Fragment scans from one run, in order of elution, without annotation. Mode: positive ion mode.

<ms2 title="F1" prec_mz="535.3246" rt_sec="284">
<mz>143.1098 191.1135 207.1015 227.1263 293.1324 488.3013 518.3266 533.3120 533.3694 535.3237</mz>
<intensity>37 40 46 45 60 42 39 72 40 100</intensity>
</ms2>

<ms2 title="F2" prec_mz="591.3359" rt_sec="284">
<mz>125.0960 163.0492 227.1275 335.1792 365.2037 383.2070 407.1971 415.2375 588.3356 589.3392</mz>
<intensity>51 51 100 71 54 60 51 56 63 81</intensity>
</ms2>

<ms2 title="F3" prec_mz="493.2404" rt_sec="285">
<mz>81.0706 203.1057 265.1397 307.1533 350.6536 430.1842 473.2830 491.2614 491.3019 493.2418</mz>
<intensity>9 9 10 9 8 9 9 17 9 100</intensity>
</ms2>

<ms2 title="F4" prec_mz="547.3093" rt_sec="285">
<mz>227.1285 231.1244 245.1388 341.1940 359.2102 373.2198 387.2017 401.2157 511.2937 529.3010</mz>
<intensity>90 51 50 83 64 47 100 37 59 86</intensity>
</ms2>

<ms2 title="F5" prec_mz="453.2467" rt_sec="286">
<mz>181.0673 227.1262 231.0416 280.1261 415.1764 418.2742 451.2414 451.2672 451.2967 453.2431</mz>
<intensity>18 14 16 15 17 16 22 54 27 100</intensity>
</ms2>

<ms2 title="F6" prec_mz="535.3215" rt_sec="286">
<mz>115.0691 139.0808 177.0912 184.0728 251.1287 419.2342 501.3098 518.3176 533.3043 535.3206</mz>
<intensity>21 28 21 38 21 21 26 24 48 100</intensity>
</ms2>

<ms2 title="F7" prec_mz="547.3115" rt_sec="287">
<mz>125.0951 189.1122 227.1268 245.1359 349.1972 369.2287 387.2025 529.3042 530.3059 547.3106</mz>
<intensity>58 64 95 100 52 68 59 82 63 67</intensity>
</ms2>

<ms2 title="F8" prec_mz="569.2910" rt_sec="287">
<mz>105.0702 183.1421 227.1233 228.1299 381.1898 381.2307 382.1956 567.2691 567.3104 569.2972</mz>
<intensity>21 17 20 16 27 17 24 15 23 100</intensity>
</ms2>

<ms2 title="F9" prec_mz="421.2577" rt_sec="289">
<mz>137.0513 251.1646 261.1017 289.1435 369.2272 385.1442 413.4495 419.2328 419.2808 421.2535</mz>
<intensity>20 22 20 23 25 20 25 27 21 100</intensity>
</ms2>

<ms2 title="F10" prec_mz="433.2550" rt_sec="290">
<mz>83.0531 216.1424 229.1624 259.1465 315.1233 387.2182 391.2020 392.0730 431.2306 433.2570</mz>
<intensity>46 51 46 48 48 51 48 58 51 100</intensity>
</ms2>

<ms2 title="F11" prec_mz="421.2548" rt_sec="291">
<mz>133.0781 165.0933 173.1302 183.0996 240.1314 363.1264 419.1743 419.2402 419.2739 421.2530</mz>
<intensity>20 20 21 17 17 18 20 37 31 100</intensity>
</ms2>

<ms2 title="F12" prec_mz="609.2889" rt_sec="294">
<mz>223.1167 235.1313 421.1810 423.2018 429.2079 435.1974 607.3168 607.3478 607.3785 609.2917</mz>
<intensity>11 12 20 12 12 25 19 17 16 100</intensity>
</ms2>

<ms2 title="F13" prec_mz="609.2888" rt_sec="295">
<mz>209.0759 269.1466 315.1554 365.1998 391.2024 435.1926 536.3279 607.3090 607.3724 609.2880</mz>
<intensity>17 11 11 12 13 15 11 22 21 100</intensity>
</ms2>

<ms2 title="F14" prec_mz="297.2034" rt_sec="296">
<mz>111.1069 127.0016 127.1184 175.1462 205.1144 263.0879 266.1525 279.2337 283.1507 297.2002</mz>
<intensity>31 31 31 30 34 32 29 100 37 52</intensity>
</ms2>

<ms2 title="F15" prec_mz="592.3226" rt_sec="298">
<mz>235.2100 305.1786 323.0810 407.2044 435.1988 493.2445 537.3432 574.3347 575.3635 590.3992</mz>
<intensity>66 68 64 79 86 64 82 80 68 100</intensity>
</ms2>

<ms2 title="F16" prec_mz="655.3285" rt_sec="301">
<mz>163.0610 189.1164 285.1448 415.3024 468.2350 484.2026 609.3207 652.3823 653.3279 655.3295</mz>
<intensity>35 25 23 24 25 24 28 25 36 100</intensity>
</ms2>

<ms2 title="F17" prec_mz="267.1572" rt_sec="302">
<mz>111.1174 145.0886 191.1125 205.1942 222.2069 249.0953 249.1445 251.2119 265.1072 267.1549</mz>
<intensity>16 20 13 15 15 11 14 11 21 100</intensity>
</ms2>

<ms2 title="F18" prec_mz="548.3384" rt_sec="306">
<mz>109.0261 125.0968 177.0542 195.1004 236.1337 360.6549 373.2539 405.1943 408.2145 545.3329</mz>
<intensity>77 100 81 79 72 72 74 89 91 77</intensity>
</ms2>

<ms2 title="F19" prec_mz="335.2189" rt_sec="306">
<mz>135.1170 159.0638 274.0336 299.2233 307.6738 314.1595 319.2033 326.1495 333.2047 335.2216</mz>
<intensity>15 18 15 14 17 18 15 18 17 100</intensity>
</ms2>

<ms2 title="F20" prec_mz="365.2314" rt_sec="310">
<mz>85.1017 105.0718 126.1051 177.0880 189.0993 237.1683 261.1171 356.1708 363.2150 365.2285</mz>
<intensity>23 22 37 22 22 22 30 24 38 100</intensity>
</ms2>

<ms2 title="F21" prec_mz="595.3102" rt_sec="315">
<mz>127.0756 186.1401 277.2137 283.1559 305.1668 407.2017 409.2567 593.2919 593.3384 595.3052</mz>
<intensity>35 27 28 26 29 33 26 60 53 100</intensity>
</ms2>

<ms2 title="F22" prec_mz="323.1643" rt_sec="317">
<mz>133.0627 145.1081 157.0859 161.0594 176.0849 195.1814 232.1543 281.1051 321.2068 323.1679</mz>
<intensity>13 14 16 17 30 12 14 13 19 100</intensity>
</ms2>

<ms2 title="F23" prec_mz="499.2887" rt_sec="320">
<mz>99.0454 110.1100 173.1515 199.0984 271.1458 282.1832 283.1877 349.1748 453.2497 499.2868</mz>
<intensity>33 32 33 32 34 36 32 36 42 100</intensity>
</ms2>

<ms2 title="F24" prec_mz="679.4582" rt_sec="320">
<mz>184.0769 249.0917 301.1753 317.1589 334.1961 347.3157 656.3986 677.3490 677.3677 679.4587</mz>
<intensity>8 7 6 5 5 5 6 8 9 100</intensity>
</ms2>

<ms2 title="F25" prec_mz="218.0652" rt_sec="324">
<mz>105.0327 106.0317 121.0975 160.9879 177.0858 178.9723 178.9799 195.0473 215.0212 216.0273</mz>
<intensity>100 17 17 22 13 12 12 25 52 16</intensity>
</ms2>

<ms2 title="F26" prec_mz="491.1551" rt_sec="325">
<mz>105.0338 149.0609 160.9890 197.0114 215.0219 267.0557 334.0976 335.1000 389.0934 475.1063</mz>
<intensity>26 23 6 6 6 6 100 14 6 19</intensity>
</ms2>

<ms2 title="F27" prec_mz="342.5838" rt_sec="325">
<mz>79.0571 105.0345 127.1049 149.0601 151.1029 240.2336 263.1072 265.0154 283.0300 285.0256</mz>
<intensity>26 100 39 58 25 28 28 31 67 55</intensity>
</ms2>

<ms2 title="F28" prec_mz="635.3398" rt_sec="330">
<mz>189.1151 249.1079 321.1682 337.1011 338.1099 419.1625 447.2360 475.2286 633.3550 635.3437</mz>
<intensity>12 25 13 26 10 10 10 12 22 100</intensity>
</ms2>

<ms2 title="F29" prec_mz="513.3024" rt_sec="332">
<mz>125.0969 127.1096 141.1247 165.0849 235.2106 334.2083 343.6820 468.2624 511.3423 513.3041</mz>
<intensity>32 25 27 25 34 25 27 53 59 100</intensity>
</ms2>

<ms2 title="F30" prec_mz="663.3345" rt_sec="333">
<mz>245.1474 249.1093 279.2072 337.1062 395.2823 453.2495 475.2315 661.3532 661.3891 663.3347</mz>
<intensity>11 25 9 9 10 9 11 11 12 100</intensity>
</ms2>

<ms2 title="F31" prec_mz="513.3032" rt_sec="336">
<mz>93.0697 125.0901 162.0667 175.1488 186.0643 241.0802 311.1577 467.2638 511.3424 513.2983</mz>
<intensity>30 31 28 30 28 33 29 73 94 100</intensity>
</ms2>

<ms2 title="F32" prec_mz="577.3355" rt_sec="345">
<mz>181.1155 201.0137 227.1310 237.1506 250.1493 275.1331 325.1644 575.2682 575.3518 577.3405</mz>
<intensity>24 26 23 24 24 34 23 33 28 100</intensity>
</ms2>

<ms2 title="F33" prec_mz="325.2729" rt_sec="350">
<mz>93.0695 99.0769 109.1007 123.0778 124.1090 137.0589 149.1341 169.0122 289.2506 307.2582</mz>
<intensity>48 52 55 52 62 62 58 52 58 100</intensity>
</ms2>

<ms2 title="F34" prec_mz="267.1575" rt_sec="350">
<mz>81.0741 93.0700 127.1024 129.0904 173.1616 179.1801 183.1417 185.0981 203.1735 267.1578</mz>
<intensity>28 23 23 31 30 22 26 23 25 100</intensity>
</ms2>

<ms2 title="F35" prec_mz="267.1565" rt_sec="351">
<mz>81.0723 99.0769 141.1243 153.0506 168.1072 185.1170 215.1771 243.0906 249.1512 267.1557</mz>
<intensity>33 23 27 27 33 29 29 32 27 100</intensity>
</ms2>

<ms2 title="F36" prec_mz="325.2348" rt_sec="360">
<mz>109.1008 165.1665 208.1458 241.1448 244.0730 262.1356 274.1485 284.1332 307.3835 325.2344</mz>
<intensity>36 22 26 26 22 29 24 22 28 100</intensity>
</ms2>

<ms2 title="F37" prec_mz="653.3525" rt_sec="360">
<mz>164.0244 212.1064 413.2549 437.2167 465.2435 465.3006 581.3434 651.3710 651.4229 653.3497</mz>
<intensity>8 8 8 12 10 10 8 14 11 100</intensity>
</ms2>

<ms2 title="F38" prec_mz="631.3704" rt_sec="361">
<mz>171.1004 227.1262 243.1407 397.2267 415.2277 443.2676 444.2650 517.2548 613.3479 629.3873</mz>
<intensity>36 100 40 47 72 42 33 38 46 35</intensity>
</ms2>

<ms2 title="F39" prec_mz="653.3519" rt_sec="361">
<mz>97.0655 111.0854 279.2036 295.2130 321.2406 437.2167 609.3008 635.3928 651.3511 653.3523</mz>
<intensity>16 14 23 15 15 20 19 17 20 100</intensity>
</ms2>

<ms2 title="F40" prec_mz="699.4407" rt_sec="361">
<mz>101.0591 159.1037 348.2487 351.2244 461.2470 637.4415 693.3614 696.4302 697.4233 699.4430</mz>
<intensity>22 16 15 13 14 14 14 17 32 100</intensity>
</ms2>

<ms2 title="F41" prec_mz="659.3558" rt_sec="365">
<mz>163.0746 229.1204 317.2094 319.2240 343.1514 365.1346 366.1365 367.1439 445.2568 657.4282</mz>
<intensity>11 9 16 16 10 100 30 11 11 14</intensity>
</ms2>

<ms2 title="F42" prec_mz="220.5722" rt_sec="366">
<mz>105.0339 106.0420 133.1035 160.9883 161.1222 163.0745 183.0422 197.0105 209.0666 215.0240</mz>
<intensity>77 18 14 17 19 15 21 34 44 100</intensity>
</ms2>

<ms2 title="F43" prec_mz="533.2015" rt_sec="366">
<mz>105.0335 163.0364 163.0778 185.0550 221.1247 362.1291 363.1234 399.1087 503.1360 531.3677</mz>
<intensity>73 30 62 30 30 100 69 61 44 32</intensity>
</ms2>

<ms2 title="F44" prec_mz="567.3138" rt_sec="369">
<mz>113.0971 119.0850 149.0952 151.1203 155.1023 213.0981 252.1308 365.1348 565.3627 567.3121</mz>
<intensity>22 16 17 16 16 23 16 59 21 100</intensity>
</ms2>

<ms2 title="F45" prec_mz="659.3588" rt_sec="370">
<mz>192.0604 199.1570 205.1225 248.2076 365.1356 366.1383 424.7497 453.2531 541.2952 582.8561</mz>
<intensity>11 13 15 11 100 38 15 11 13 12</intensity>
</ms2>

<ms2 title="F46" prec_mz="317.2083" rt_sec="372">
<mz>137.1523 149.0589 165.1077 177.1627 197.0215 199.1685 245.1694 259.0431 305.1530 317.2089</mz>
<intensity>18 16 15 12 15 13 18 12 16 100</intensity>
</ms2>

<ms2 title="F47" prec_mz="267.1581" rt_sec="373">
<mz>95.0861 139.1137 178.1714 219.1421 221.1513 233.1288 249.1204 249.1801 267.1554</mz>
<intensity>19 18 29 20 21 33 25 25 100</intensity>
</ms2>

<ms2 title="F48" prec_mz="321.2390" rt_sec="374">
<mz>99.0789 123.0800 173.0070 189.1325 207.0610 261.1851 279.1300 303.2250 319.2231 321.2387</mz>
<intensity>21 24 24 23 21 17 14 15 38 100</intensity>
</ms2>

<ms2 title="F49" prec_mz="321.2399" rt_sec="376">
<mz>181.0459 192.0995 217.0365 236.1214 245.0698 275.1653 278.1132 305.2436 319.2224 321.2430</mz>
<intensity>24 26 25 24 23 27 20 22 35 100</intensity>
</ms2>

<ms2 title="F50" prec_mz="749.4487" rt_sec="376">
<mz>133.0921 227.0602 247.2068 267.1215 463.2766 469.3444 746.9727 747.4225 747.4667 749.4476</mz>
<intensity>59 80 60 52 58 61 51 69 71 100</intensity>
</ms2>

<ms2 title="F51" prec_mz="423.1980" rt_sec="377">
<mz>85.0763 125.0522 162.9729 173.1567 250.1968 257.2483 311.2154 312.1435 421.2567 423.2035</mz>
<intensity>30 23 22 25 23 22 22 37 23 100</intensity>
</ms2>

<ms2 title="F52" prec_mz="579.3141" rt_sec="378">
<mz>109.0634 211.0961 227.1271 337.1961 371.2469 393.2222 394.2269 559.3361 577.3423 579.3129</mz>
<intensity>17 14 33 17 17 16 16 15 20 100</intensity>
</ms2>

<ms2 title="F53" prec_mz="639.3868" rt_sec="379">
<mz>133.0875 149.0906 272.1311 427.1673 625.4146 636.9236 637.2953 637.3066 637.3782 639.3812</mz>
<intensity>36 36 33 32 34 33 35 33 46 100</intensity>
</ms2>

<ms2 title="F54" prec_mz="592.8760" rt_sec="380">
<mz>89.0620 133.0802 135.0823 177.1190 213.1608 237.1600 419.2852 427.2047 432.2246 591.3398</mz>
<intensity>69 65 73 67 100 71 69 71 69 86</intensity>
</ms2>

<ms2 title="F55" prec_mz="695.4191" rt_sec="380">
<mz>184.0714 209.0838 241.2132 245.1510 259.2069 469.3965 587.8204 662.4247 693.4326 695.4124</mz>
<intensity>24 18 18 25 21 20 19 22 48 100</intensity>
</ms2>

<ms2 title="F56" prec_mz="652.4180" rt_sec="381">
<mz>184.0728 197.1028 207.0987 220.0926 337.1049 375.2198 541.3300 649.3790 650.4009 652.4171</mz>
<intensity>100 14 12 12 16 13 17 16 21 73</intensity>
</ms2>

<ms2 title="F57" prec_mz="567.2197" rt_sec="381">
<mz>167.1059 273.2297 328.1377 387.2030 445.1891 450.2448 479.3246 514.7082 565.3779 567.2224</mz>
<intensity>27 17 20 20 17 17 18 17 28 100</intensity>
</ms2>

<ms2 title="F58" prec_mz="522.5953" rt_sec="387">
<mz>133.0969 171.1059 173.0967 238.1335 245.1442 419.6812 425.0263 520.3298 520.8444 522.5975</mz>
<intensity>11 14 11 12 12 13 16 12 15 100</intensity>
</ms2>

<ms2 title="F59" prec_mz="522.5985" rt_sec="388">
<mz>146.1052 245.1363 270.3179 319.1883 331.1932 371.1919 413.6930 516.2819 519.8300 522.5959</mz>
<intensity>11 16 14 10 10 11 12 10 12 100</intensity>
</ms2>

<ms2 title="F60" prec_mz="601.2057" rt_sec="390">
<mz>131.0665 189.0887 189.1243 233.0762 298.1144 381.0976 479.1667 480.1874 599.4001 601.2069</mz>
<intensity>6 6 6 20 6 15 14 6 8 100</intensity>
</ms2>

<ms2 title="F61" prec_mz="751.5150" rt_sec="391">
<mz>175.1327 219.0830 245.0695 277.2467 339.2211 486.2680 699.3462 748.4555 749.4263 751.5124</mz>
<intensity>7 8 10 8 9 9 8 8 11 100</intensity>
</ms2>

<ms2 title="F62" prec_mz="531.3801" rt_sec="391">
<mz>111.1152 123.0810 227.0989 231.0867 234.1819 277.2069 337.2689 357.2121 513.3076 531.3845</mz>
<intensity>19 15 19 19 15 16 15 18 15 100</intensity>
</ms2>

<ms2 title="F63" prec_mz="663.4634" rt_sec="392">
<mz>85.0652 115.0776 167.1070 184.0705 226.1337 356.1905 367.2834 661.3541 661.4052 663.4631</mz>
<intensity>8 9 9 9 7 8 10 10 12 100</intensity>
</ms2>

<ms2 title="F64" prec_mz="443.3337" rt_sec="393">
<mz>85.0983 125.1100 153.0952 185.0603 197.1025 209.1152 221.1602 295.2469 307.1565 443.3347</mz>
<intensity>15 16 15 17 19 18 16 15 15 100</intensity>
</ms2>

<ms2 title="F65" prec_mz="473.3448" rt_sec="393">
<mz>113.1334 127.1341 128.1533 174.0199 189.0917 319.1560 351.2011 363.3146 457.3632 473.3432</mz>
<intensity>10 10 10 10 10 10 10 12 11 100</intensity>
</ms2>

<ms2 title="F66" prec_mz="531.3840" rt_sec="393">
<mz>89.0582 111.0797 121.1020 165.0208 171.1004 189.1154 273.0617 469.3229 521.3619 531.3892</mz>
<intensity>13 11 10 11 10 10 11 12 12 100</intensity>
</ms2>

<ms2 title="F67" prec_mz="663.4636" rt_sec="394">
<mz>151.1157 184.0730 239.1853 289.1403 307.1254 568.3521 661.3905 661.4233 661.4676 663.4663</mz>
<intensity>7 10 7 7 8 9 10 14 9 100</intensity>
</ms2>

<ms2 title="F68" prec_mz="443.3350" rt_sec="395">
<mz>128.0747 234.1248 354.0861 363.2356 391.2386 401.2839 409.7617 416.2980 419.1920 443.3343</mz>
<intensity>10 10 9 9 9 9 10 11 9 100</intensity>
</ms2>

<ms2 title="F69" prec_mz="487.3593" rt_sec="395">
<mz>187.1337 266.1400 289.1645 309.1220 311.2686 352.6635 463.2689 485.3019 485.3478 487.3612</mz>
<intensity>13 12 12 12 14 14 12 15 16 100</intensity>
</ms2>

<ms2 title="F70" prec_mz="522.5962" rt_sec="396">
<mz>89.0640 164.0938 175.0674 209.1186 224.0995 270.3176 298.3412 509.4037 520.8375 522.5979</mz>
<intensity>9 11 9 8 9 10 12 12 18 100</intensity>
</ms2>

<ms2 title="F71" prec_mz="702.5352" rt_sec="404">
<mz>117.0913 133.0865 241.2000 394.2084 445.2419 602.3729 685.5110 686.5100 700.4304 702.5315</mz>
<intensity>23 26 21 23 27 26 36 24 21 100</intensity>
</ms2>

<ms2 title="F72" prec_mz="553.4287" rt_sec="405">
<mz>133.0868 177.1107 183.2086 239.1473 271.2615 283.1747 327.1978 539.0085 551.3758 553.4239</mz>
<intensity>62 40 40 28 47 36 26 29 27 100</intensity>
</ms2>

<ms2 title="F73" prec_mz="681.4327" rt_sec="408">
<mz>121.0648 133.0875 184.0757 223.2056 275.1686 493.3235 502.2155 678.4639 679.4434 681.4306</mz>
<intensity>19 16 15 14 18 26 14 21 24 100</intensity>
</ms2>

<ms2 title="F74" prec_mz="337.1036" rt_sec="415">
<mz>125.0768 159.1191 179.1432 234.0697 273.1837 277.1811 319.2274 321.2088 335.1745 337.1021</mz>
<intensity>25 23 26 20 18 22 19 16 20 100</intensity>
</ms2>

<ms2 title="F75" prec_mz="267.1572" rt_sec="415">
<mz>125.0657 147.1252 227.1955 249.1452 254.9348 267.1551</mz>
<intensity>16 22 12 36 13 100</intensity>
</ms2>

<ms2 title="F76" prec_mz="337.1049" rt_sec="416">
<mz>85.1002 93.0677 193.1217 194.1279 291.9782 315.1484 317.1880 335.2135 335.2609 337.1079</mz>
<intensity>23 15 20 24 14 14 17 21 11 100</intensity>
</ms2>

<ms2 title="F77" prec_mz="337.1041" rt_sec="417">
<mz>107.0925 165.0898 177.1230 203.0546 298.1492 308.9078 317.1887 321.2084 329.1989 337.1038</mz>
<intensity>18 17 12 12 17 13 15 16 13 100</intensity>
</ms2>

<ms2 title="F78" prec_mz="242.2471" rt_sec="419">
<mz>95.0902 111.1176 117.9670 139.1421 238.0781 242.2484</mz>
<intensity>18 21 30 18 5 100</intensity>
</ms2>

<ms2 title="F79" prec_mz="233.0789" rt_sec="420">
<mz>98.9206 141.1317 203.0009 204.1090 215.1309 233.0786</mz>
<intensity>24 19 17 23 27 100</intensity>
</ms2>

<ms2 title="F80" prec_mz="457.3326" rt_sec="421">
<mz>135.1191 149.1343 153.0597 163.0770 165.1307 192.0772 254.1019 341.2489 455.2769 455.3439</mz>
<intensity>85 71 85 75 77 75 75 100 92 96</intensity>
</ms2>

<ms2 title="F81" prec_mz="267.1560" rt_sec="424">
<mz>228.0094 249.1419 267.1564</mz>
<intensity>20 23 100</intensity>
</ms2>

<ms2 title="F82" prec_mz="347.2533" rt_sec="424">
<mz>123.1178 131.0848 133.0898 205.1372 217.1391 245.2256 251.0479 277.1011 314.3180 347.2557</mz>
<intensity>21 20 20 23 23 16 13 16 20 100</intensity>
</ms2>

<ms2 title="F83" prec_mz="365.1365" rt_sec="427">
<mz>141.1009 151.0913 203.1030 209.1010 213.1201 344.2025 346.2746 347.3056 363.2893 365.1339</mz>
<intensity>31 31 22 26 26 30 25 22 25 100</intensity>
</ms2>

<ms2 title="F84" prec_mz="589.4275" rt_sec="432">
<mz>97.0656 206.0742 296.1792 302.1588 315.1984 317.1817 526.2761 571.3622 587.2321 589.4280</mz>
<intensity>11 11 11 10 12 11 10 10 13 100</intensity>
</ms2>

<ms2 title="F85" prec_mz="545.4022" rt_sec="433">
<mz>213.0675 227.1260 299.2227 300.2398 307.0273 333.2652 338.0997 489.2633 509.3674 545.4017</mz>
<intensity>7 8 7 7 9 7 7 9 12 100</intensity>
</ms2>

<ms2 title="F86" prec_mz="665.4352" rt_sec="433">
<mz>182.0896 249.1517 337.1062 338.1071 349.1698 356.2167 419.2845 453.3257 662.4437 665.4394</mz>
<intensity>24 27 38 48 25 25 27 24 25 100</intensity>
</ms2>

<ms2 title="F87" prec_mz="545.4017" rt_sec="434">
<mz>97.0654 121.1041 139.0784 169.0874 205.1627 210.1358 289.1331 313.2687 543.3366 545.4017</mz>
<intensity>14 14 12 12 15 11 12 13 15 100</intensity>
</ms2>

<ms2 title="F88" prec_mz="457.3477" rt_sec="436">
<mz>99.0830 240.8357 251.1993 252.0775 259.0783 277.1873 404.3085 413.2591 441.3221 457.3503</mz>
<intensity>8 7 7 8 7 7 9 7 7 100</intensity>
</ms2>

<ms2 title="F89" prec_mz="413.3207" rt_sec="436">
<mz>97.0654 99.0810 121.0998 246.9657 279.7694 279.8994 384.3122 395.6935 411.3545 413.3231</mz>
<intensity>14 10 10 10 13 11 12 10 19 100</intensity>
</ms2>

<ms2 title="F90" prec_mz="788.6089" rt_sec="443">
<mz>115.1145 120.0958 184.0731 189.1133 204.1114 407.2967 409.2322 457.2602 495.3297 788.6081</mz>
<intensity>10 10 18 10 10 11 9 9 9 100</intensity>
</ms2>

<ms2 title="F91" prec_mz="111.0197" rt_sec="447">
<mz>100.0107 101.1171</mz>
<intensity>100 29</intensity>
</ms2>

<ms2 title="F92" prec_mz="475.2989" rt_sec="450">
<mz>157.1180 241.2002 251.0511 307.1094 314.2786 363.1706 419.2363 473.3201 473.3471 475.2969</mz>
<intensity>35 31 75 71 37 45 76 38 43 100</intensity>
</ms2>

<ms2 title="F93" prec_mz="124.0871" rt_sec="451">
<mz>124.0876</mz>
<intensity>100</intensity>
</ms2>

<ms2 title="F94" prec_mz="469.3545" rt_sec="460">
<mz>115.1139 123.1133 129.0951 163.1330 167.0685 246.1339 255.1666 321.8047 467.3230 469.3528</mz>
<intensity>62 53 49 47 60 71 47 47 55 100</intensity>
</ms2>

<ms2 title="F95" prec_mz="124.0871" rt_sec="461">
<mz>124.0857</mz>
<intensity>100</intensity>
</ms2>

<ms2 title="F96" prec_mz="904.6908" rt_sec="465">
<mz>115.1139 117.0923 173.1553 174.1353 175.1169 231.1961 467.1290 509.3450 823.5695 904.6959</mz>
<intensity>27 55 28 19 17 34 17 18 18 100</intensity>
</ms2>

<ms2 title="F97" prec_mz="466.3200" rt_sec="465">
<mz>89.0637 101.0571 115.1130 125.0565 153.0902 195.1325 201.1435 273.1650 409.3438 466.3203</mz>
<intensity>13 15 25 14 15 14 13 13 20 100</intensity>
</ms2>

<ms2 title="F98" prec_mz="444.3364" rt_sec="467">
<mz>109.0987 116.1160 117.0907 118.0857 215.1452 262.1937 291.2162 349.2578 375.7133 396.2047</mz>
<intensity>19 20 100 19 20 20 21 20 20 28</intensity>
</ms2>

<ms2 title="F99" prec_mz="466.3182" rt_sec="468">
<mz>115.1111 173.1543 185.1364 214.1505 275.2777 357.3645 387.2304 388.2814 429.2734 466.3189</mz>
<intensity>12 13 8 10 8 8 8 9 10 100</intensity>
</ms2>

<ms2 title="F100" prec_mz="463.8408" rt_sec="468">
<mz>81.0298 115.1131 117.0896 173.1546 214.1622 233.1716 272.1904 417.4398 429.2651 446.3487</mz>
<intensity>60 47 55 100 51 87 55 49 60 62</intensity>
</ms2>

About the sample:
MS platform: maXis
Run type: blank
Method: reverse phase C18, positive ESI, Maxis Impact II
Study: Lululemon clothes study
Accession: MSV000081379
